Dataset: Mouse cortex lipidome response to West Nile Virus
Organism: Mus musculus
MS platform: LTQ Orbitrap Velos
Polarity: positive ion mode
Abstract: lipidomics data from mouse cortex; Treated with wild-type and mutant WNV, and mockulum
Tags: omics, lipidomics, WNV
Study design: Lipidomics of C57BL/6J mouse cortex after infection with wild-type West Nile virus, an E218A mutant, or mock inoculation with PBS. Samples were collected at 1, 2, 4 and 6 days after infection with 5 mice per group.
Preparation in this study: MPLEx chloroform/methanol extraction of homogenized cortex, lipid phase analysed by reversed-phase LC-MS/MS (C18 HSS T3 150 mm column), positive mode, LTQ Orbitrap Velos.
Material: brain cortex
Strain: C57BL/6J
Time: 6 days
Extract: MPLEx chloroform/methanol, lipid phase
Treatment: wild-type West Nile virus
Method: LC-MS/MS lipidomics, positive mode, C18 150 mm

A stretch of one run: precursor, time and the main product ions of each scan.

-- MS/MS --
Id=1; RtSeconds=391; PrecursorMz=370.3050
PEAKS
100.928[296], 120.931[273], 126.841[251], 154.066[290], 180.100[508], 185.826[320], 194.114[878], 280.718[319], 316.225[481], 327.077[338]
328.081[1135], 334.235[10000]

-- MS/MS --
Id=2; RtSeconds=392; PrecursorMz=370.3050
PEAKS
194.080[431], 194.947[229], 220.026[219], 241.163[318], 256.098[246], 266.033[421], 268.134[623], 270.147[309], 271.229[268], 282.000[303]
284.172[244], 285.086[709], 292.298[267], 294.172[735], 296.254[215], 298.074[399], 310.192[280], 314.231[632], 320.318[386], 325.024[538]
326.314[671], 328.082[642], 334.238[10000], 335.177[448], 342.148[249], 352.331[2234], 353.150[1220], 368.086[273]

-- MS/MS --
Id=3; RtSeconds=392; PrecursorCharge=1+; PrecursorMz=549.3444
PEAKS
95.947[4389], 128.953[6885], 174.171[3843], 219.001[4115], 222.085[6458], 222.104[4357], 235.818[4921], 238.100[10000], 287.042[4895], 334.235[5193]
366.999[3837]

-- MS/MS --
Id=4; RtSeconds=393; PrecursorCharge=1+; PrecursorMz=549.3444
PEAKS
220.041[254], 238.006[10000], 240.077[1181], 294.346[281], 318.264[208], 334.105[260], 348.281[299], 378.253[269], 427.341[277], 491.301[366]
513.178[442], 516.551[349], 517.420[280], 531.319[1617], 532.342[314], 541.246[235]

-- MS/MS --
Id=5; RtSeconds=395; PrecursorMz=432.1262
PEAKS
98.984[690], 137.046[8833], 170.117[212], 233.084[220], 247.099[387], 261.221[346], 279.231[1290], 296.258[989], 414.230[746], 415.270[10000]

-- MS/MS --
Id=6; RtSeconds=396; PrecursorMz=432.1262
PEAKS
136.961[264], 247.022[447], 279.266[453], 296.176[3557], 320.901[445], 321.908[311], 322.826[204], 414.179[1133], 415.246[10000]

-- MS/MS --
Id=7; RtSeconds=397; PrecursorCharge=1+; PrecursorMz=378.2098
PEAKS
154.055[388], 170.063[232], 171.074[743], 173.105[596], 208.009[960], 237.102[467], 249.057[662], 293.117[280], 294.097[966], 295.064[9653]
360.159[1666], 361.136[10000]

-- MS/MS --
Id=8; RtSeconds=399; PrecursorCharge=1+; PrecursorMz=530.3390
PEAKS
221.045[10000], 222.039[459], 292.200[736], 360.214[386], 374.230[235], 412.362[250], 463.541[212], 470.347[215], 472.437[284], 485.424[351]
495.269[217], 498.450[242], 512.341[1636], 513.394[869], 521.918[387]

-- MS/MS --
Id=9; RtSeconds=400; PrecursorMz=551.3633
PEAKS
195.105[592], 221.129[1003], 222.198[1052], 238.061[5254], 239.121[1974], 240.024[10000], 292.138[627], 296.101[1104], 335.213[584], 336.244[710]
350.247[836], 369.163[1355], 429.301[518], 430.980[627], 444.228[2164], 475.289[1252], 476.782[756], 493.132[6772], 495.346[1764], 501.352[535]
505.433[562], 515.207[789], 516.228[623], 519.458[836], 533.359[3452], 534.145[7637], 535.282[704], 543.017[1000]

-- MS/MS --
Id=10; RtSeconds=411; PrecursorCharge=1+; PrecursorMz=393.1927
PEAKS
171.043[646], 221.968[490], 240.015[4929], 293.041[297], 309.085[386], 330.149[211], 337.013[366], 357.140[1035], 358.163[305], 375.122[10000]
376.120[1642]

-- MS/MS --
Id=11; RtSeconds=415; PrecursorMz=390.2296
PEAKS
168.118[234], 170.166[500], 185.164[685], 187.110[344], 206.065[1119], 211.167[648], 260.228[224], 263.144[566], 292.225[382], 307.111[7554]
307.993[410], 327.238[459], 334.123[532], 345.307[582], 352.281[237], 354.110[334], 358.178[204], 372.219[911], 373.183[10000]

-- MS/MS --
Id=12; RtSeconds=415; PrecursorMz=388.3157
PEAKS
133.085[1008], 163.075[1308], 184.159[715], 189.037[726], 206.072[1257], 281.244[655], 305.141[6690], 328.828[920], 334.204[10000], 352.246[2843]
370.267[1687], 371.160[1699], 371.196[2146]

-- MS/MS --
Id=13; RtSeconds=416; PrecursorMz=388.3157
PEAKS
163.071[2295], 164.148[560], 183.182[734], 191.146[695], 210.237[771], 225.097[1415], 233.022[706], 249.256[589], 251.271[783], 263.145[541]
278.320[1997], 283.191[601], 294.309[595], 296.302[1581], 305.120[4148], 324.195[1200], 325.145[2847], 328.274[549], 332.223[518], 334.186[6655]
343.041[9438], 344.091[1312], 350.266[709], 352.248[6274], 353.103[879], 356.395[678], 370.323[8716], 371.239[10000]

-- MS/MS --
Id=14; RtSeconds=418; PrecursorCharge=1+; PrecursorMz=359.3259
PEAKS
185.053[1411], 193.084[569], 210.080[6006], 211.035[1768], 224.135[250], 277.173[511], 278.169[3359], 293.192[1505], 294.166[2537], 295.288[638]
296.201[10000], 311.170[2676], 312.205[907], 313.193[223], 314.192[2537], 324.168[638], 341.221[2207], 342.175[5498]

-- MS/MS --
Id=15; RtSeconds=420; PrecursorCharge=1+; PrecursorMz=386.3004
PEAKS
83.114[571], 85.085[1026], 145.019[1158], 165.195[2368], 183.132[2889], 185.185[862], 189.206[657], 215.056[674], 225.179[879], 226.182[576]
274.097[654], 275.248[2506], 276.225[6097], 285.317[903], 292.218[961], 294.124[2516], 295.286[960], 322.243[575], 323.166[6142], 327.182[4013]
339.330[2063], 341.219[10000], 344.206[656], 350.212[5882], 351.298[563], 354.283[623], 368.195[3871], 369.167[3876]

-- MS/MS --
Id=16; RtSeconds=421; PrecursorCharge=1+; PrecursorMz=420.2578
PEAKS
98.096[258], 111.043[322], 143.069[293], 154.025[252], 154.042[1176], 154.124[261], 171.148[406], 180.101[387], 184.112[327], 215.127[558]
220.088[3884], 221.065[705], 221.095[403], 222.086[3921], 223.093[431], 234.086[336], 235.082[331], 249.096[1844], 250.079[594], 250.179[685]
262.120[289], 263.111[1232], 265.192[371], 267.206[10000], 292.230[238], 389.208[474], 402.161[601], 402.205[535]

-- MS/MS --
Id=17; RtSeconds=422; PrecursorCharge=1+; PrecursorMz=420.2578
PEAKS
127.081[321], 215.020[5415], 222.080[321], 249.035[588], 261.069[212], 263.052[298], 267.115[1801], 275.124[266], 276.203[365], 294.145[654]
312.231[755], 335.137[327], 343.120[1029], 357.249[797], 362.351[229], 374.315[568], 375.152[10000], 388.258[333], 389.171[354], 402.203[1836]
403.230[1445], 411.670[521]

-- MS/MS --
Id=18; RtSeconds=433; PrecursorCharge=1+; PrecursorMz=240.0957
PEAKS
181.044[290], 208.996[2482], 221.049[1153], 222.023[10000], 223.153[209]

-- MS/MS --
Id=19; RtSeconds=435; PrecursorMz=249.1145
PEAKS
85.083[675], 112.075[1593], 124.068[732], 133.050[2537], 137.022[1825], 147.020[1370], 165.980[1438], 167.148[1868], 184.037[5161], 187.033[1151]
191.200[602], 202.072[2278], 206.058[3162], 208.045[4841], 213.049[2529], 216.928[3096], 220.033[10000], 231.226[6616]

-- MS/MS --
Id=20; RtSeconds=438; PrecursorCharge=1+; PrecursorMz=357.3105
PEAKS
168.203[668], 170.024[352], 172.025[2233], 212.065[1008], 239.139[786], 245.184[443], 276.230[1721], 277.294[358], 294.183[10000], 312.176[9072]
339.249[1561], 340.150[237]

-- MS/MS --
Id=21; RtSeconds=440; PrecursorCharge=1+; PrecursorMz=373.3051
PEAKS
139.186[316], 155.141[561], 158.141[481], 170.041[237], 171.101[482], 172.109[1919], 175.121[463], 187.084[578], 189.177[435], 193.138[4670]
202.135[1219], 210.083[10000], 224.157[1112], 257.157[315], 275.198[703], 292.129[1766], 293.238[728], 294.208[596], 301.944[229], 305.125[222]
310.174[4998], 328.227[9536], 335.404[231], 337.322[357], 341.255[271], 355.273[1235], 356.278[890], 356.947[432]

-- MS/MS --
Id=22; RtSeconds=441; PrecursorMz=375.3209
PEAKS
157.058[334], 158.145[668], 165.084[428], 172.137[870], 179.209[269], 188.127[404], 210.036[266], 221.102[1135], 223.169[237], 233.082[1746]
235.025[307], 243.197[293], 248.184[251], 249.222[451], 259.147[983], 270.260[233], 276.275[660], 277.174[1566], 278.321[4753], 294.222[1473]
312.294[3589], 316.662[245], 330.253[10000], 337.293[271], 339.258[395], 343.361[381], 357.189[4602], 358.283[624]

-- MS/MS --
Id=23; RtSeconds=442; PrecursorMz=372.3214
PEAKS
129.046[861], 147.020[878], 172.126[280], 225.104[256], 227.138[259], 232.039[320], 242.156[449], 246.088[290], 259.127[1001], 260.131[1777]
269.922[393], 283.191[209], 291.209[514], 296.276[388], 309.166[2354], 312.127[510], 314.286[1120], 327.002[10000], 328.886[322], 334.296[3713]
336.230[1477], 337.347[251], 344.141[330], 354.198[1705], 355.164[1782], 356.164[1702]

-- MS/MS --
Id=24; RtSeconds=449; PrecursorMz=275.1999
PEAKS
111.120[740], 121.093[940], 122.948[831], 127.001[515], 130.992[540], 146.940[1094], 151.071[1906], 153.036[602], 156.912[780], 161.182[1311]
163.104[3635], 163.996[798], 165.080[2214], 167.168[489], 171.053[891], 173.145[1002], 177.096[3796], 179.118[552], 201.162[623], 206.985[568]
229.202[1962], 233.171[1470], 239.158[809], 241.161[714], 247.173[6348], 257.163[10000], 258.277[1891], 259.179[546]

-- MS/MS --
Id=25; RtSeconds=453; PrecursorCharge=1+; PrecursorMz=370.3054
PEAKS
194.219[363], 208.996[340], 212.047[263], 238.104[234], 240.007[275], 244.124[210], 279.162[236], 291.262[439], 294.144[1948], 296.160[683]
307.279[1012], 309.291[215], 310.254[885], 312.181[1926], 317.372[271], 320.204[220], 325.211[3657], 327.104[517], 328.127[853], 329.094[240]
334.209[10000], 335.326[445], 338.289[670], 351.073[243], 352.283[1561], 353.301[1315]

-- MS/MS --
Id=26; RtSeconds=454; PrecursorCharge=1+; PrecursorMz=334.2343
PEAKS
101.056[353], 127.111[331], 194.086[5503], 195.112[273], 208.138[618], 224.029[299], 227.257[379], 234.107[10000], 274.039[370], 290.222[319]
296.361[372], 298.286[235], 316.306[3551], 317.298[690]

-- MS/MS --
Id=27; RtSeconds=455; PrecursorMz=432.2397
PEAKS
172.137[236], 185.161[341], 220.012[370], 232.096[308], 247.032[3064], 248.050[215], 261.044[10000], 279.207[645], 319.994[400], 320.867[1251]
322.025[801], 322.884[436], 387.146[277], 414.206[3740], 415.257[761]

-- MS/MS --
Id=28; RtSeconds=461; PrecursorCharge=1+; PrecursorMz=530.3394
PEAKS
221.019[10000], 222.163[706], 276.196[209], 292.236[624], 313.077[241], 342.264[204], 386.278[201], 399.336[418], 400.377[226], 413.259[371]
414.090[266], 454.479[211], 467.376[645], 471.340[201], 472.273[377], 483.523[233], 485.280[497], 486.199[257], 495.389[356], 511.781[215]
512.457[2117], 513.398[2329], 521.380[240]

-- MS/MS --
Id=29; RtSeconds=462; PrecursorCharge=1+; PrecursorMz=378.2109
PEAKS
113.088[634], 139.094[579], 173.219[1051], 206.045[656], 207.021[623], 222.123[2437], 223.251[2776], 224.197[1016], 237.160[538], 249.069[2468]
250.174[2097], 251.144[4968], 276.118[663], 281.033[1102], 294.171[815], 295.227[3711], 315.302[686], 318.219[1218], 320.324[946], 333.311[3572]
337.132[679], 343.185[557], 346.411[670], 347.292[999], 348.069[650], 350.427[626], 360.228[9683], 361.196[10000]

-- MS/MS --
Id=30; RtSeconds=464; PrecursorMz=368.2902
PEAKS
152.128[970], 166.077[2168], 180.073[1641], 189.159[981], 194.094[1400], 196.147[740], 207.150[2123], 210.096[1602], 224.089[1428], 239.263[1138]
240.190[995], 252.153[1664], 266.126[589], 280.209[543], 292.201[2629], 305.314[1130], 308.079[814], 309.221[8086], 310.225[3904], 323.289[4570]
326.179[617], 332.359[3384], 333.212[1171], 334.266[2749], 336.392[543], 340.390[621], 350.244[10000], 351.228[4155]

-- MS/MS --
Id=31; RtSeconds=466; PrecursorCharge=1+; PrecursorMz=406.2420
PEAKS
199.079[504], 249.190[557], 265.166[519], 276.106[2352], 294.198[328], 306.173[353], 322.212[478], 323.191[1952], 343.240[10000], 346.236[232]
348.261[219], 361.244[9863], 370.169[300], 374.354[200], 388.263[2981], 389.248[6133]

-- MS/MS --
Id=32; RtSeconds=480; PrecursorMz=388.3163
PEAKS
277.296[219], 278.193[9722], 294.257[789], 295.342[270], 296.209[8057], 325.202[1199], 329.973[252], 332.144[696], 341.097[245], 343.155[10000]
344.133[318], 352.211[469], 370.236[817], 371.280[686], 388.319[254]

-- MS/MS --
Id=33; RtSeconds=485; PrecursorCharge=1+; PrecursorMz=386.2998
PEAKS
156.828[324], 211.181[220], 213.102[260], 225.261[209], 233.240[203], 260.162[285], 270.149[242], 276.203[986], 292.223[483], 300.830[612]
305.248[743], 309.317[222], 322.396[317], 323.177[10000], 328.254[2164], 330.116[283], 341.156[3489], 344.147[517], 350.266[619], 354.273[630]
358.280[309], 368.318[1968], 369.221[983]

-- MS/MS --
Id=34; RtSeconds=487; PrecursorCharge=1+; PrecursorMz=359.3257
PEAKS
156.177[899], 182.094[388], 185.102[3374], 210.102[6597], 211.053[1775], 226.139[480], 240.271[652], 276.258[1128], 277.182[716], 278.230[1598]
287.189[429], 294.308[2319], 296.232[8374], 297.362[473], 300.264[438], 302.069[428], 306.196[447], 311.358[1001], 312.178[1061], 313.243[884]
314.221[10000], 314.924[912], 323.383[730], 324.167[499], 327.269[369], 341.253[6899], 342.139[7075], 359.325[1155]

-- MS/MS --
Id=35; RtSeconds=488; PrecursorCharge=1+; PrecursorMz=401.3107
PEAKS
169.089[334], 195.080[1672], 199.048[495], 201.047[630], 211.105[465], 236.202[860], 250.140[375], 253.243[347], 257.242[649], 268.053[760]
270.110[415], 271.163[442], 283.095[562], 303.155[429], 316.133[484], 324.903[590], 327.116[752], 340.962[682], 342.087[594], 343.066[564]
351.211[425], 355.294[1338], 356.250[840], 357.055[404], 365.289[3081], 366.330[349], 383.284[10000], 384.249[3303]

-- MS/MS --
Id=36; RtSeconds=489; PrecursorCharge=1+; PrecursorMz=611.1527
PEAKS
355.017[1687], 355.997[2181], 555.099[10000], 581.156[305], 593.372[310], 594.220[216]

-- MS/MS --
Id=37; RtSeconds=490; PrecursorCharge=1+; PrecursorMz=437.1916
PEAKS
211.156[792], 212.917[385], 215.210[428], 251.126[475], 261.115[860], 271.292[343], 279.226[551], 280.986[414], 295.152[428], 311.331[474]
322.815[4065], 324.811[7700], 326.859[708], 339.332[732], 352.186[884], 361.275[530], 374.145[1042], 379.261[1530], 391.269[1578], 392.240[1841]
393.081[419], 398.886[416], 401.424[472], 402.375[435], 410.816[459], 419.239[10000], 420.355[4139], 428.803[514]

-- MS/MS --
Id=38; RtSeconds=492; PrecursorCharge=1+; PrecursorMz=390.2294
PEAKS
154.138[332], 171.173[263], 184.009[2083], 185.133[482], 206.073[342], 218.109[210], 220.018[7742], 222.144[226], 237.117[10000], 279.323[499]
293.176[5017], 307.213[259], 332.232[444], 333.199[286], 342.193[656], 344.138[831], 345.394[290], 349.136[274], 354.229[353], 359.157[3237]
371.298[390], 372.252[541], 373.191[1943]

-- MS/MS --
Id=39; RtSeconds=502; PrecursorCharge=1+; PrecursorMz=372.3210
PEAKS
111.084[586], 129.073[2140], 130.029[980], 147.020[2089], 148.007[586], 172.077[1027], 194.077[530], 206.086[773], 215.973[459], 241.168[1509]
242.272[1782], 256.014[2405], 258.185[453], 259.101[4082], 260.199[5542], 281.216[587], 287.138[1296], 296.237[1582], 309.210[3481], 314.141[955]
318.235[546], 327.179[10000], 334.299[5898], 336.357[1622], 337.217[647], 354.231[4675], 355.165[2322], 356.170[5669]

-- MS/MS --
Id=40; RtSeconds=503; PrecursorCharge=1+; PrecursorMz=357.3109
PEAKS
155.100[2003], 172.166[7295], 182.060[7612], 193.792[1226], 196.022[7866], 200.095[5566], 211.187[1754], 212.157[3188], 214.056[1222], 217.109[1495]
226.060[1672], 257.168[2527], 269.024[1202], 275.270[1239], 277.252[1964], 279.349[1343], 281.203[1727], 285.269[8135], 292.188[4893], 294.187[10000]
297.125[1455], 298.186[1117], 301.307[1915], 308.194[1504], 312.261[5684], 339.256[9624], 340.190[4065], 354.126[1144]

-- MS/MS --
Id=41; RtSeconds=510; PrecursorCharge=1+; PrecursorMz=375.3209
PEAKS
79.091[282], 155.135[2028], 172.050[10000], 189.062[407], 210.260[878], 222.176[730], 223.190[455], 233.057[1489], 235.123[1531], 270.334[1447]
271.164[978], 273.134[264], 275.104[861], 277.113[936], 278.119[1037], 289.130[1666], 290.016[607], 294.240[239], 296.240[314], 307.259[976]
311.377[472], 329.360[3102], 330.268[6326], 332.050[611], 340.374[712], 347.139[529], 357.228[2539], 358.203[7633]

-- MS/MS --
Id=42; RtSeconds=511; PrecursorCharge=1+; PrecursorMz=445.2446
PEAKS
170.172[527], 220.969[964], 237.186[471], 258.282[406], 261.107[653], 295.259[686], 306.204[925], 327.160[1107], 331.300[649], 341.054[803]
347.135[836], 348.266[447], 349.198[646], 360.282[2844], 385.104[693], 385.912[828], 389.171[3726], 400.188[1593], 401.142[656], 409.269[701]
410.266[1165], 411.297[944], 413.266[1692], 414.043[443], 427.218[6230], 428.202[5269], 429.180[10000], 430.022[840]

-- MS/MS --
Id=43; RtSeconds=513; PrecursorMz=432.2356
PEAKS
98.984[250], 185.165[364], 194.117[132], 220.088[811], 221.096[197], 232.088[96], 247.099[995], 248.083[309], 261.115[1244], 279.206[198]
331.130[2698], 387.192[3145], 414.230[220], 432.240[10000]

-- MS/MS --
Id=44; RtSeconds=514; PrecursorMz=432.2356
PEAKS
185.084[213], 247.027[1810], 261.000[5645], 279.220[362], 319.883[231], 320.905[1053], 321.929[397], 322.970[803], 387.132[10000], 414.182[1528]
415.276[408]

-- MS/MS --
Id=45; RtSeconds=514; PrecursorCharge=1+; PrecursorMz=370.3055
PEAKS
105.034[420], 128.953[476], 208.132[519], 220.130[1176], 247.089[248], 280.888[310], 296.879[322], 316.224[515], 328.081[1688], 328.288[295]
334.235[10000], 358.959[385]

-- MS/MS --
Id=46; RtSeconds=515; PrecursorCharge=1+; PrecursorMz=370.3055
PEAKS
147.165[271], 171.899[218], 202.102[254], 216.209[286], 218.024[282], 220.130[948], 234.146[399], 248.109[403], 253.892[238], 271.040[391]
281.894[315], 288.154[240], 294.229[2037], 310.114[668], 316.247[290], 325.182[3442], 325.970[250], 327.099[455], 328.143[1050], 329.171[260]
334.231[10000], 335.216[833], 338.331[812], 340.171[371], 346.270[334], 352.132[1572], 353.228[1909], 360.865[340]

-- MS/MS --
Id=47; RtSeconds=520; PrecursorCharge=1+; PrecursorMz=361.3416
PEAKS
200.109[347], 203.170[318], 207.026[576], 214.196[366], 231.285[315], 233.265[534], 237.141[375], 248.174[376], 263.228[891], 275.181[668]
277.016[338], 278.118[976], 280.303[444], 283.196[553], 296.069[456], 298.335[614], 301.026[693], 302.974[326], 315.380[1306], 316.264[10000]
319.869[432], 325.158[607], 341.124[1065], 343.237[3099], 344.325[3000], 358.243[908], 359.352[325], 361.340[8330]

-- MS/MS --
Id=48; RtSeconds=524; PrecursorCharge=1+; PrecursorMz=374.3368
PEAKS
109.101[4496], 146.996[3641], 149.097[7484], 150.098[8088], 223.285[4558], 248.208[10000], 255.231[6516], 269.909[3978], 336.252[4747]

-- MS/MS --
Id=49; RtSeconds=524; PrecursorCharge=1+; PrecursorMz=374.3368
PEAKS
149.062[807], 150.100[828], 163.086[757], 167.163[758], 192.147[605], 194.156[500], 198.176[1220], 199.177[649], 208.131[579], 216.110[1481]
240.246[1203], 247.303[510], 248.208[632], 255.216[573], 275.256[1608], 276.211[10000], 277.171[668], 292.249[528], 293.203[4946], 311.205[1466]
318.134[923], 329.264[2292], 330.364[638], 336.365[654], 345.247[764], 351.358[663], 356.280[2759], 357.175[2876]

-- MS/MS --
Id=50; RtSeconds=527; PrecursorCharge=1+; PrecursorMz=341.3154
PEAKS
95.085[368], 128.954[612], 138.010[254], 170.096[350], 179.062[533], 206.073[3107], 258.044[10000], 259.048[323], 287.131[812], 291.243[404]
323.107[1906], 323.213[205], 323.265[302], 324.090[379], 324.987[634]

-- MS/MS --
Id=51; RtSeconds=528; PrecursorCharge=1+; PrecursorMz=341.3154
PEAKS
179.062[276], 182.213[489], 191.075[489], 198.150[1118], 213.257[318], 225.122[301], 227.174[790], 233.021[503], 258.066[1496], 272.040[617]
275.321[654], 285.204[1368], 291.186[1757], 292.280[883], 293.138[578], 296.144[662], 306.367[228], 311.317[764], 323.268[10000], 324.144[2166]
325.192[1244], 327.703[215]
